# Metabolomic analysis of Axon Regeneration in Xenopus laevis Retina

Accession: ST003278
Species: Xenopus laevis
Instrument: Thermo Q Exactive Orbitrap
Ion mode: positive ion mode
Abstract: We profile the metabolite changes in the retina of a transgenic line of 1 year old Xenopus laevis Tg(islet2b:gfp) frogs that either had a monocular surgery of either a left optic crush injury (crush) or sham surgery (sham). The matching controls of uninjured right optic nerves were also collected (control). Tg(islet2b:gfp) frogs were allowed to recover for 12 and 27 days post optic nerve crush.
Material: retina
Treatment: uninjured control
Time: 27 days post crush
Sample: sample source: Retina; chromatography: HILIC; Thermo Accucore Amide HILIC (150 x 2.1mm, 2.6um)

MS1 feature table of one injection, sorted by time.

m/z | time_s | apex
206.078 | 77 | 4.7e5
487.359 | 77 | 4.7e5
314.216 | 77 | 4.6e5
449.347 | 77 | 4.6e5
320.294 | 77 | 4.6e5
411.161 | 77 | 4.6e5
444.307 | 77 | 4.6e5
434.265 | 77 | 4.6e5
400.305 | 77 | 4.5e5
586.450 | 77 | 4.5e5
365.156 | 77 | 4.5e5
409.182 | 77 | 4.5e5
322.294 | 77 | 4.4e5
372.258 | 77 | 4.4e5
366.291 | 77 | 4.4e5
600.466 | 77 | 4.3e5
336.310 | 77 | 4.3e5
119.118 | 77 | 4.2e5
493.312 | 77 | 4.1e5
597.338 | 77 | 4.1e5
587.273 | 77 | 4.1e5
277.077 | 77 | 4.1e5
213.138 | 77 | 4.0e5
452.320 | 77 | 4.0e5
116.107 | 77 | 4.0e5
708.487 | 77 | 3.9e5
572.435 | 77 | 3.9e5
526.357 | 77 | 3.9e5
231.127 | 77 | 3.9e5
401.286 | 77 | 3.9e5
279.083 | 77 | 3.8e5
453.166 | 77 | 3.8e5
527.273 | 77 | 3.8e5
553.312 | 77 | 3.8e5
206.076 | 77 | 3.8e5
368.424 | 77 | 3.7e5
429.317 | 77 | 3.6e5
408.367 | 77 | 3.5e5
331.208 | 77 | 3.4e5
449.286 | 77 | 3.3e5
338.260 | 77 | 3.3e5
537.338 | 77 | 3.3e5
631.299 | 77 | 3.3e5
453.208 | 77 | 3.3e5
326.253 | 77 | 3.2e5
371.276 | 77 | 3.2e5
809.481 | 77 | 3.2e5
503.333 | 77 | 3.2e5
242.283 | 77 | 3.2e5
422.383 | 77 | 3.2e5
132.003 | 77 | 3.2e5
644.492 | 77 | 3.1e5
742.448 | 77 | 3.1e5
452.393 | 77 | 3.1e5
641.364 | 77 | 3.1e5
473.343 | 77 | 3.1e5
233.078 | 77 | 3.1e5
509.286 | 77 | 3.1e5
389.256 | 77 | 3.1e5
445.312 | 77 | 3.0e5
658.508 | 77 | 3.0e5
387.086 | 77 | 3.0e5
399.307 | 77 | 2.9e5
630.477 | 77 | 2.9e5
371.091 | 77 | 2.9e5
330.314 | 77 | 2.9e5
385.291 | 77 | 2.8e5
249.105 | 77 | 2.8e5
127.123 | 77 | 2.7e5
616.461 | 77 | 2.7e5
302.283 | 77 | 2.7e5
342.101 | 77 | 2.7e5
524.315 | 77 | 2.6e5
91.054 | 77 | 2.6e5
437.234 | 77 | 2.6e5
752.513 | 77 | 2.6e5
301.074 | 77 | 2.5e5
540.373 | 77 | 2.5e5
434.311 | 77 | 2.5e5
285.327 | 77 | 2.5e5
213.152 | 77 | 2.5e5
215.125 | 77 | 2.5e5
675.325 | 77 | 2.4e5
121.016 | 77 | 2.4e5
342.335 | 77 | 2.4e5
466.409 | 77 | 2.4e5
480.288 | 77 | 2.4e5
571.299 | 77 | 2.4e5
503.354 | 77 | 2.3e5
540.445 | 77 | 2.3e5
312.361 | 77 | 2.3e5
374.340 | 77 | 2.3e5
496.419 | 77 | 2.3e5
531.385 | 77 | 2.3e5
163.032 | 77 | 2.3e5
313.082 | 77 | 2.2e5
608.383 | 77 | 2.2e5
674.503 | 77 | 2.1e5
277.082 | 77 | 2.1e5
543.247 | 77 | 2.1e5
581.364 | 77 | 2.0e5
281.110 | 77 | 2.0e5
517.369 | 77 | 2.0e5
437.192 | 77 | 2.0e5
71.082 | 77 | 1.9e5
272.294 | 77 | 1.9e5
495.089 | 77 | 1.9e5
721.504 | 77 | 1.8e5
702.534 | 77 | 1.8e5
795.520 | 77 | 1.8e5
519.328 | 77 | 1.8e5
308.279 | 77 | 1.8e5
283.125 | 77 | 1.8e5
473.263 | 77 | 1.8e5
342.248 | 77 | 1.7e5
305.167 | 77 | 1.7e5
660.487 | 77 | 1.7e5
659.581 | 77 | 1.7e5
141.102 | 77 | 1.7e5
202.180 | 77 | 1.6e5
489.338 | 77 | 1.6e5
713.419 | 77 | 1.6e5
368.288 | 77 | 1.6e5
405.052 | 77 | 1.5e5
547.279 | 77 | 1.5e5
388.392 | 77 | 1.5e5
165.048 | 77 | 1.5e5
591.385 | 77 | 1.5e5
439.221 | 77 | 1.5e5
386.274 | 77 | 1.4e5
229.271 | 77 | 1.4e5
746.560 | 77 | 1.4e5
796.539 | 77 | 1.4e5
497.234 | 77 | 1.4e5
183.149 | 77 | 1.4e5
830.499 | 77 | 1.3e5
203.175 | 77 | 1.3e5
431.276 | 77 | 1.2e5
376.258 | 78 | 2.6e5
563.354 | 78 | 1.4e5
680.478 | 80 | 1.1e6
69.045 | 80 | 6.5e5
164.040 | 80 | 5.4e5
243.155 | 80 | 2.6e5
523.321 | 80 | 2.4e5
842.502 | 80 | 2.3e5
358.242 | 80 | 2.1e5
469.392 | 80 | 2.0e5
479.295 | 80 | 1.8e5
710.516 | 80 | 1.7e5
284.319 | 80 | 1.6e5
688.519 | 80 | 1.5e5
332.270 | 80 | 1.4e5
134.073 | 80 | 1.3e5
196.126 | 80 | 1.2e5
402.169 | 80 | 1.2e5
740.433 | 80 | 1.2e5
364.341 | 80 | 1.1e5
510.435 | 80 | 1.1e5
327.380 | 80 | 1.0e5
584.471 | 80 | 9.7e4
536.364 | 80 | 9.4e4
100.087 | 81 | 7.3e5
84.058 | 81 | 7.0e5
682.484 | 81 | 9.4e4
87.699 | 82 | 9.3e4
100.112 | 83 | 1.0e6
84.081 | 83 | 2.0e5
88.095 | 83 | 2.0e5
83.059 | 84 | 7.4e5
283.174 | 84 | 1.5e5
224.185 | 84 | 1.3e5
71.025 | 85 | 5.7e5
257.178 | 85 | 3.1e5
83.052 | 85 | 1.9e5
103.058 | 85 | 1.1e5
83.066 | 85 | 1.1e5
106.053 | 85 | 1.1e5
378.357 | 85 | 1.0e5
84.058 | 87 | 8.9e5
100.087 | 87 | 8.7e5
138.122 | 87 | 2.8e5
420.331 | 87 | 2.6e5
736.540 | 87 | 1.3e5
390.239 | 88 | 1.2e5
143.081 | 92 | 1.4e5
88.112 | 93 | 7.2e5
79.990 | 93 | 4.4e5
115.123 | 93 | 3.2e5
277.104 | 93 | 1.1e5
587.273 | 93 | 9.9e4
440.408 | 94 | 1.4e6
388.253 | 94 | 1.2e6
146.117 | 94 | 1.1e6
468.440 | 94 | 9.0e5
100.112 | 94 | 7.4e5
282.315 | 94 | 6.2e5
284.338 | 94 | 3.9e5
305.156 | 94 | 3.8e5
132.102 | 94 | 2.9e5
